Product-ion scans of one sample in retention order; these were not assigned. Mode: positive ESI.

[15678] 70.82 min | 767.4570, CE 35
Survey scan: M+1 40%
MZ,height (%)
423.905,11.9
441.419,25.7
480.087,18.1
483.343,26.6
522.573,45.1
525.711,10.9
531.103,41.6
624.167,35.4
678.996,14.7
685.996,100.0
693.900,34.4
694.774,30.1
704.559,41.4
707.167,28.5
721.495,45.2
739.583,36.5
749.076,98.2
758.093,30.6

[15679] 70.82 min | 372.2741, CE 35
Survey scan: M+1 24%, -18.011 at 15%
MZ,height (%)
231.190,1.7
328.081,1.5
336.300,4.6
353.424,15.2
354.248,100.0
354.979,1.3
361.773,1.0
363.428,1.2

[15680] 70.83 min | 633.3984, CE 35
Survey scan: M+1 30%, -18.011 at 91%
MZ,height (%)
293.206,12.2
377.160,16.0
414.116,17.6
424.255,17.0
425.003,31.0
457.105,20.0
492.286,19.5
496.176,12.2
502.495,11.9
516.555,55.5
520.372,15.3
568.239,23.6
577.644,13.5
597.599,64.0
610.970,74.8
611.985,15.8
614.934,100.0
615.785,81.8

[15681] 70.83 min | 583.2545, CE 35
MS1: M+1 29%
MZ,height (%)
280.285,4.7
304.237,20.0
366.276,4.7
402.230,76.8
403.313,21.0
458.339,17.2
509.292,11.7
510.334,9.6
511.364,8.3
521.304,7.2
522.504,6.1
539.375,16.7
547.567,4.7
555.370,13.5
565.326,100.0
566.418,12.2
567.374,27.5
568.395,21.3

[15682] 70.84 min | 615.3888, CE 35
MZ,height (%)
207.105,11.5
242.919,8.3
319.059,9.1
325.136,10.0
382.216,8.7
395.310,12.9
398.392,9.1
418.216,15.9
483.355,7.4
515.503,10.7
550.178,22.4
579.389,7.6
580.125,11.3
583.243,47.4
584.310,29.3
590.515,49.3
597.337,100.0
606.271,20.4

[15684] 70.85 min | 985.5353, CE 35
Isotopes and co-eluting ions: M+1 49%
MZ,height (%)
321.172,25.6
438.848,34.6
576.131,29.0
599.512,43.5
674.783,23.1
684.064,30.2
717.025,29.6
774.794,23.1
775.620,24.2
823.792,22.3
827.321,37.4
844.100,23.8
855.420,22.1
897.493,100.0
929.038,34.3
935.663,22.4
951.903,80.7
966.633,45.7

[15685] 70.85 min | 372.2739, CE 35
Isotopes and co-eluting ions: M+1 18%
MZ,height (%)
334.885,1.0
354.221,100.0
363.139,1.3

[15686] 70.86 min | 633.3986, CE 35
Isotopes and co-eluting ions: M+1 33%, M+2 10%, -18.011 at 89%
MZ,height (%)
315.068,35.1
426.682,29.9
468.308,27.9
515.943,36.3
518.372,27.2
567.389,40.4
586.872,22.6
588.837,34.9
595.860,30.1
597.567,28.6
600.505,51.7
610.629,32.8
611.294,28.3
614.845,58.3
615.466,100.0
617.186,21.4
621.550,76.2
624.250,53.2

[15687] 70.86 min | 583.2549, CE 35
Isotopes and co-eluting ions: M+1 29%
MZ,height (%)
304.229,16.5
343.343,6.8
402.272,81.3
403.301,21.4
458.290,14.6
480.252,6.0
509.314,9.7
510.505,10.9
511.325,6.4
521.958,10.9
539.392,6.2
540.387,5.5
547.428,6.8
555.250,5.5
565.456,100.0
566.230,11.9
567.180,9.4
568.371,5.8

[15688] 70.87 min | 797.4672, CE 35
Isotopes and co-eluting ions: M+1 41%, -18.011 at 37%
MZ,height (%)
269.963,32.2
430.267,28.7
440.839,15.9
442.233,64.6
535.826,21.7
581.634,30.3
589.973,17.6
599.436,54.2
600.117,55.3
624.523,13.9
635.343,18.4
665.691,100.0
667.802,33.4
676.195,44.8
684.440,53.1
685.587,16.2
738.387,17.3
779.727,18.7

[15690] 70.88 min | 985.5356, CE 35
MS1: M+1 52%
MZ,height (%)
420.516,31.5
464.468,39.6
559.544,42.9
581.276,42.5
599.390,36.5
626.239,33.8
644.272,82.3
650.673,48.7
659.135,34.4
695.708,51.8
723.183,37.2
831.604,68.6
832.495,83.3
847.445,100.0
864.784,67.8
867.480,32.2
904.756,53.7
967.936,92.0

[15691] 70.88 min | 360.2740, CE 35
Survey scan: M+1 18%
MZ,height (%)
130.017,2.6
148.052,2.1
314.192,2.5
324.250,7.5
342.214,100.0

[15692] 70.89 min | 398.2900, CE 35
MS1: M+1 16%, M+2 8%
MZ,height (%)
261.203,1.1
264.252,1.3
268.276,1.5
279.318,2.4
280.105,1.5
296.110,1.4
362.343,21.0
380.248,100.0
380.857,1.3

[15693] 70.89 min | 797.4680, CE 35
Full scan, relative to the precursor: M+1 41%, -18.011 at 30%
MZ,height (%)
412.677,36.6
423.036,36.6
424.303,59.9
427.242,34.2
441.311,51.2
442.303,61.8
500.487,23.5
552.956,29.8
582.189,32.1
599.592,29.6
600.318,100.0
617.190,26.2
618.144,42.5
734.886,32.6
748.812,33.4
753.839,34.3
757.064,50.9
780.684,42.3

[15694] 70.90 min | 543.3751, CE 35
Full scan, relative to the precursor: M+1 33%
MZ,height (%)
241.158,1.1
384.058,5.1
400.298,2.2
409.392,1.5
412.324,100.0
413.398,1.1
426.283,29.4
430.333,1.4
453.306,2.3
525.435,2.9
531.484,3.8
534.136,2.4

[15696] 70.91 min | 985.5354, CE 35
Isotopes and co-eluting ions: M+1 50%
MZ,height (%)
493.489,53.2
537.818,39.8
562.673,43.0
581.314,62.6
599.165,32.6
837.471,28.9
869.726,29.0
871.380,51.0
875.562,66.4
897.615,48.6
940.500,50.6
947.050,79.3
950.647,65.5
959.724,100.0
967.412,40.4
972.181,73.4
974.604,31.6
977.735,38.1

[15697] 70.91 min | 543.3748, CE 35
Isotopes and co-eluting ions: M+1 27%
MZ,height (%)
384.306,4.4
400.295,2.2
412.304,100.0
426.340,27.2
495.223,1.1
525.455,7.9
533.740,1.1

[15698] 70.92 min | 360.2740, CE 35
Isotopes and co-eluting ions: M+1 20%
MZ,height (%)
148.089,1.6
271.128,1.5
314.217,1.7
324.235,4.7
342.196,100.0
343.033,1.5
352.006,1.2

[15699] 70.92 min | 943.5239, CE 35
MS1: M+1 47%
MZ,height (%)
441.393,17.5
449.163,12.7
466.425,20.2
491.527,13.7
498.201,25.7
667.100,8.6
768.585,19.5
783.602,70.5
832.723,17.5
841.873,16.5
856.372,20.6
859.050,37.7
872.053,50.7
876.409,21.6
879.622,10.6
896.266,29.2
927.690,100.0
938.588,7.9

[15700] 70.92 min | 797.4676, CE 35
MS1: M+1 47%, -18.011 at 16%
MZ,height (%)
395.057,9.7
423.674,32.6
424.354,9.8
441.495,26.7
442.273,26.5
504.747,18.3
581.393,22.0
582.533,13.7
599.469,57.1
600.221,100.0
618.097,16.0
686.771,25.0
697.698,15.9
730.477,11.9
765.495,29.8
773.231,21.7
779.738,23.1
780.845,28.2

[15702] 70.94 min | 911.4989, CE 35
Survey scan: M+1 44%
MZ,height (%)
451.459,18.3
537.863,21.0
558.920,21.8
642.206,17.5
709.580,26.0
765.343,64.3
772.441,58.6
778.616,23.3
783.346,32.9
785.131,77.1
792.325,32.7
798.714,42.6
805.636,60.4
837.105,100.0
875.222,27.3
882.251,20.4
893.261,28.2
897.807,30.9

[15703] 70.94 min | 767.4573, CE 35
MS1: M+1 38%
MZ,height (%)
358.392,34.4
438.151,31.6
564.515,40.5
566.583,30.7
621.423,39.2
636.097,45.5
637.063,25.5
645.019,52.0
653.251,24.1
693.617,94.4
705.554,64.0
723.023,32.1
724.247,30.6
749.145,36.7
750.180,100.0
757.497,68.8
759.039,76.2
760.554,35.6

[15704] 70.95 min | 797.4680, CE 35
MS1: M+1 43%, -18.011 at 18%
MZ,height (%)
247.276,6.3
389.207,6.4
405.719,11.9
423.453,61.0
441.314,52.5
447.273,8.9
557.607,6.6
559.372,11.8
581.605,8.1
599.308,100.0
616.717,31.9
617.459,17.8
630.293,6.9
676.588,7.8
684.779,6.3
693.445,7.3
759.345,16.3
767.798,34.8

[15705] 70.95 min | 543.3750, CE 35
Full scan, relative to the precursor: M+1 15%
MZ,height (%)
384.284,3.2
398.403,2.5
412.213,100.0
426.347,45.3
510.937,1.0
525.439,10.0
534.167,1.5

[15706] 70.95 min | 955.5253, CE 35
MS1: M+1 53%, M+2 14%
MZ,height (%)
285.265,9.6
517.362,28.4
563.511,10.8
611.659,22.1
617.862,15.6
635.510,11.7
676.632,13.1
684.576,12.9
694.181,7.5
707.309,7.5
718.103,6.1
790.436,10.6
800.794,15.2
857.802,20.5
900.103,29.0
922.061,23.1
933.479,100.0
937.368,27.9

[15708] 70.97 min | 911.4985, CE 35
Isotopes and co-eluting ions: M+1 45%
MZ,height (%)
454.517,5.0
596.565,9.3
645.153,19.0
709.551,13.1
730.299,10.8
768.097,18.7
779.934,14.6
787.800,13.9
791.720,5.3
798.636,10.3
804.825,29.6
807.244,5.8
835.217,10.9
852.675,13.7
873.381,9.7
889.365,10.8
892.939,100.0
893.808,5.0

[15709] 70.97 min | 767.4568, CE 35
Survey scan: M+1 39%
MZ,height (%)
450.303,18.9
500.536,20.1
524.251,24.8
638.107,23.6
653.629,50.5
655.330,33.3
664.761,19.9
681.083,26.5
693.700,18.9
705.487,20.7
709.473,39.8
718.300,23.2
723.843,18.8
749.694,52.1
750.321,100.0
751.989,21.7
753.598,35.9
756.621,61.2

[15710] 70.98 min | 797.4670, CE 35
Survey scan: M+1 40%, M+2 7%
MZ,height (%)
388.281,8.8
405.393,5.0
423.409,58.3
439.396,7.0
441.392,78.8
552.516,7.6
581.280,57.9
599.318,100.0
616.786,6.9
650.402,7.6
654.437,6.4
664.594,5.1
690.234,6.3
704.768,5.3
760.306,5.0
778.787,5.0
779.490,12.4
783.830,13.1

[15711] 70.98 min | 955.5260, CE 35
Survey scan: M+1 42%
MZ,height (%)
507.616,15.8
552.713,12.4
629.329,14.0
676.007,12.4
677.258,11.7
783.548,23.7
790.422,28.7
793.566,43.9
797.315,29.3
833.003,100.0
853.648,18.8
872.647,66.0
876.501,54.6
909.260,32.3
922.333,14.6
925.248,32.1
936.051,19.5
937.410,68.2

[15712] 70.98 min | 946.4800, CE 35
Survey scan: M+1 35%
MZ,height (%)
545.527,22.3
663.062,21.9
666.991,58.2
668.418,19.5
671.102,27.6
687.692,29.8
707.849,26.4
783.590,22.5
797.433,25.6
844.808,43.2
856.573,42.1
858.716,26.0
865.897,100.0
889.495,20.8
900.100,19.2
907.323,18.0
927.695,27.1
931.491,74.0

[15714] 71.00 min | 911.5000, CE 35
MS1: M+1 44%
MZ,height (%)
410.203,34.8
524.387,24.6
574.805,24.1
754.572,53.9
760.811,64.0
772.861,40.5
805.964,21.6
810.189,59.5
832.576,42.9
836.546,25.8
841.423,26.6
863.835,65.5
877.717,84.6
888.978,100.0
892.916,37.9
893.566,52.7
894.743,65.2
895.766,28.2

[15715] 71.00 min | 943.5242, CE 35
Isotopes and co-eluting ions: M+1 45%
MZ,height (%)
305.309,33.3
408.400,44.4
582.033,51.4
600.608,28.7
617.939,79.1
739.654,46.3
782.349,75.6
797.209,28.6
828.638,34.2
831.690,36.4
835.160,49.4
843.397,77.7
853.454,28.7
859.038,52.7
900.710,52.8
908.959,80.0
925.836,100.0
929.764,38.9

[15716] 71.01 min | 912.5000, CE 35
MZ,height (%)
336.045,12.8
386.461,59.8
393.247,27.5
437.314,11.6
494.268,14.9
525.334,49.7
576.460,68.3
612.347,50.2
696.372,22.0
758.374,71.2
810.576,42.8
861.621,15.3
877.131,28.1
880.952,27.4
882.588,49.6
892.105,47.0
899.389,100.0

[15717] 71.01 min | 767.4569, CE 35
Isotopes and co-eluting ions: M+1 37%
MZ,height (%)
220.142,7.9
395.959,30.9
423.386,9.3
424.441,47.7
489.146,44.8
492.106,14.6
608.676,14.1
618.140,20.2
620.490,40.2
635.263,48.7
644.993,28.0
655.508,61.5
693.285,41.9
721.453,33.7
745.144,40.6
751.200,13.8
754.945,37.8
756.327,100.0

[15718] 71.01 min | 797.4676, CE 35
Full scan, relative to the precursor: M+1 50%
MZ,height (%)
405.442,5.9
423.439,30.0
429.309,3.0
441.305,43.4
581.413,18.8
599.330,100.0
617.135,11.1
663.693,7.0
665.519,9.6
687.668,5.0
700.771,3.8
707.758,3.3
712.766,4.4
715.481,4.9
753.199,3.3
759.319,3.6
762.022,5.5
779.748,12.5

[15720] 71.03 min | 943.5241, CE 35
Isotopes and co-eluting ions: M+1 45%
MZ,height (%)
455.539,41.7
460.093,45.1
609.379,35.1
624.165,59.6
779.334,38.9
785.144,56.5
812.866,58.7
822.064,44.9
828.150,69.2
831.944,73.6
839.526,59.0
848.293,46.6
863.838,58.2
886.831,100.0
909.320,63.4
913.454,68.7
925.957,75.0
926.557,57.1

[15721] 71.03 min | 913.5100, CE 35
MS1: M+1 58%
MZ,height (%)
269.151,36.4
568.195,22.0
664.695,9.2
689.149,8.2
709.369,25.6
750.876,22.4
868.267,100.0
893.560,58.3
894.771,32.0

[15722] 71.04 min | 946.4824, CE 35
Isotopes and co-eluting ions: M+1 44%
MZ,height (%)
457.102,21.9
522.273,17.1
601.642,58.3
689.377,15.5
725.616,25.9
785.517,63.5
787.858,71.1
852.767,68.6
854.622,88.2
873.390,53.5
878.655,13.7
883.675,15.6
895.141,13.7
903.324,86.4
920.377,100.0

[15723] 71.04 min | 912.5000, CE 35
MZ,height (%)
463.698,9.8
529.533,8.9
564.573,11.5
580.770,12.3
602.661,14.2
608.433,11.3
697.520,18.9
767.387,18.9
799.236,18.3
822.084,23.5
868.444,10.7
872.631,41.8
876.909,23.4
882.466,100.0
883.135,16.7
894.016,9.8
894.682,40.3
897.440,9.6

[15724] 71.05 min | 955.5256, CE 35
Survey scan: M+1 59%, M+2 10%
MZ,height (%)
259.187,21.3
414.229,28.6
563.206,24.6
570.295,22.2
574.458,21.7
579.239,37.8
580.599,21.9
694.487,32.4
733.617,19.2
783.982,53.8
806.180,34.5
833.094,23.0
849.942,23.4
874.359,68.4
889.142,67.2
894.361,31.8
922.236,52.9
936.971,100.0

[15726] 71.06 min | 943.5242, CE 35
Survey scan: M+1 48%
MZ,height (%)
423.940,66.7
544.275,35.5
588.042,25.7
605.967,25.2
681.336,45.3
728.627,100.0
735.998,70.5
741.620,30.8
793.999,38.0
807.445,78.2
831.804,25.2
834.804,27.6
841.048,35.5
858.846,28.5
884.646,43.0
904.992,38.3
916.292,75.1
926.452,32.7

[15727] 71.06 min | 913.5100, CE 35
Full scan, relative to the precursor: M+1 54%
MZ,height (%)
287.184,50.0
572.558,57.4
687.525,49.0
744.319,51.9
751.533,84.3
769.342,56.7
778.564,64.6
782.250,100.0
786.869,82.0
799.727,90.0
831.304,80.4
848.018,60.3
870.985,44.3
877.331,53.8
879.184,60.6
882.748,79.5
895.631,66.1
898.507,50.9

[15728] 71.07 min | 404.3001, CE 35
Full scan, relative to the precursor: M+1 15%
MZ,height (%)
299.285,1.1
337.246,2.5
350.283,6.8
355.305,4.6
368.270,47.9
386.275,100.0

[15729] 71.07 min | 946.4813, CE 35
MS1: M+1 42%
MZ,height (%)
446.175,53.9
451.964,64.2
623.242,67.5
641.760,99.5
666.395,29.3
685.478,32.4
848.843,28.9
849.887,47.7
856.051,31.8
879.081,69.1
879.819,83.0
884.013,30.2
889.602,39.5
891.748,59.8
918.588,37.1
920.686,100.0
927.967,81.6
928.664,99.2

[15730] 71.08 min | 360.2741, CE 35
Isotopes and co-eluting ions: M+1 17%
MZ,height (%)
129.945,1.4
324.301,4.6
342.184,100.0

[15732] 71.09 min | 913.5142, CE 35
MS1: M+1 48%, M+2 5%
MZ,height (%)
504.743,11.1
565.548,15.3
651.250,8.9
653.704,20.9
669.422,48.6
701.499,46.3
705.807,30.9
835.293,22.9
855.953,29.2
861.820,13.8
895.530,100.0
900.723,42.7

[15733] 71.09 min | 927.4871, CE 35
MZ,height (%)
365.266,9.0
391.364,14.6
501.228,11.0
509.149,11.2
527.362,100.0
560.368,8.7
641.070,8.4
654.380,10.7
692.375,8.2
788.718,7.8
796.901,22.4
840.310,10.1
856.263,7.8
864.385,23.7
874.225,22.6
905.816,14.2
908.026,25.1
910.289,9.7

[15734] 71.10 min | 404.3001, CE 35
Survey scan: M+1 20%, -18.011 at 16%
MZ,height (%)
281.325,1.4
337.171,3.9
350.416,4.0
355.292,6.9
368.239,41.2
386.246,100.0
387.272,1.3
395.660,1.7

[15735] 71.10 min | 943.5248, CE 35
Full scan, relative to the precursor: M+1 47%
MZ,height (%)
535.501,83.1
598.385,72.1
671.180,81.3
680.807,70.1
686.026,62.3
727.835,73.0
764.627,54.1
766.897,68.7
797.692,55.3
806.013,58.3
832.744,76.2
846.246,57.8
884.170,100.0
901.908,70.3
904.045,69.0
910.937,97.3
926.856,73.3
927.916,62.0

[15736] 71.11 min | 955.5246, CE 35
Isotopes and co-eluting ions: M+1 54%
MZ,height (%)
363.376,26.2
465.557,40.2
561.251,27.1
631.732,38.8
677.604,94.9
678.611,30.8
694.809,68.5
726.383,55.4
794.863,33.5
817.619,48.8
851.119,100.0
861.542,38.8
894.555,23.1
900.012,90.8
907.429,77.6
923.257,72.2
930.401,33.9
938.880,58.9

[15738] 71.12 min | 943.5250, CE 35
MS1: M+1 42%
MZ,height (%)
401.107,51.0
401.961,46.9
529.627,40.2
600.259,29.5
616.835,33.0
635.299,38.3
665.521,23.3
737.214,43.7
748.469,24.7
777.447,23.3
812.020,37.4
815.118,33.9
849.044,32.7
852.763,29.5
886.872,100.0
903.860,98.7
925.533,67.1
928.525,78.2

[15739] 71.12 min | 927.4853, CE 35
MZ,height (%)
527.226,38.7
692.543,77.2
798.390,15.1
883.639,57.2
894.777,23.6
911.538,100.0

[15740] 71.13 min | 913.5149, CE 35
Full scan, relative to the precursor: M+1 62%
MZ,height (%)
342.418,38.9
624.689,17.8
642.156,25.2
653.107,25.5
678.738,27.3
679.608,31.0
727.842,25.9
730.170,41.2
757.528,27.4
758.785,59.3
832.810,97.6
860.076,17.8
868.989,70.8
878.558,66.1
879.170,100.0
891.702,19.9
894.645,19.1
897.473,76.1

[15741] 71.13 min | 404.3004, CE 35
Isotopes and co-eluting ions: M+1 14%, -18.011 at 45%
MZ,height (%)
168.983,2.7
170.871,1.2
184.062,1.0
238.811,1.1
259.277,4.7
299.020,1.6
337.242,7.8
344.116,3.3
355.040,5.5
363.078,3.7
368.282,52.0
368.942,2.6
386.284,100.0
387.007,4.7
393.901,1.5

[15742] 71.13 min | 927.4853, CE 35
MZ,height (%)
365.258,42.0
381.379,45.5
385.348,34.0
445.371,64.7
527.191,100.0
527.992,41.0
669.457,27.9
714.681,42.5
766.566,25.3
788.991,86.8
804.272,92.0
857.306,53.6
860.026,62.2
870.022,40.7
898.916,33.1
899.756,31.0
904.978,34.2
910.583,82.4

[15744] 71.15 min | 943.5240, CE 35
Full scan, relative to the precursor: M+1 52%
MZ,height (%)
423.222,29.8
441.255,16.8
529.493,31.5
544.357,12.9
651.460,73.7
690.519,14.8
701.629,15.1
727.376,22.0
747.424,22.0
764.266,39.8
800.698,16.2
812.729,24.9
819.835,19.3
877.764,84.9
893.047,32.3
903.793,100.0
905.052,13.0
927.888,38.7

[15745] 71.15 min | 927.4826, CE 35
MZ,height (%)
527.286,100.0
570.329,13.7
582.632,10.3
642.950,9.1
677.747,9.5
681.410,9.5
694.952,25.4
699.395,11.2
701.701,19.8
765.483,10.9
789.014,18.0
796.827,13.8
827.148,31.8
836.653,9.6
840.206,28.7
892.440,30.3
909.603,12.9
915.679,34.0

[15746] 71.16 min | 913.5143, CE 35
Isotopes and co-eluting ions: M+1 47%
MZ,height (%)
266.791,34.4
315.109,51.6
421.333,30.0
552.379,33.3
611.417,29.6
662.325,26.5
671.737,40.1
685.456,54.0
702.355,28.4
718.363,38.0
721.537,36.5
727.566,57.4
788.013,54.7
790.941,88.9
797.869,60.6
812.323,31.7
852.581,30.7
855.387,100.0

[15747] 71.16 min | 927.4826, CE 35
MZ,height (%)
365.235,16.8
426.340,21.4
459.226,17.8
527.251,100.0
528.314,31.6
543.154,39.4
629.556,55.3
649.586,31.2
769.499,23.1
824.957,20.2
836.406,35.0
839.992,34.1
853.233,56.9
860.640,53.6
862.794,94.5
909.634,16.6
910.685,66.2
913.272,45.4

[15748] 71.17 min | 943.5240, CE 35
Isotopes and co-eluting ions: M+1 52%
MZ,height (%)
531.530,18.6
545.389,26.3
624.997,19.7
647.867,24.3
717.166,24.4
753.352,24.7
756.272,39.4
759.555,23.1
760.671,24.0
785.642,25.0
813.946,60.4
865.469,28.3
877.010,33.6
883.634,29.7
895.993,39.6
916.045,39.5
917.534,23.0
927.407,100.0

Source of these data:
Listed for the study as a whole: food metagenome, blank sample
Mass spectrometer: LTQ-FT (Thermo Fisher Scientific)
Run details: organism: food metagenome; food: Natto
Data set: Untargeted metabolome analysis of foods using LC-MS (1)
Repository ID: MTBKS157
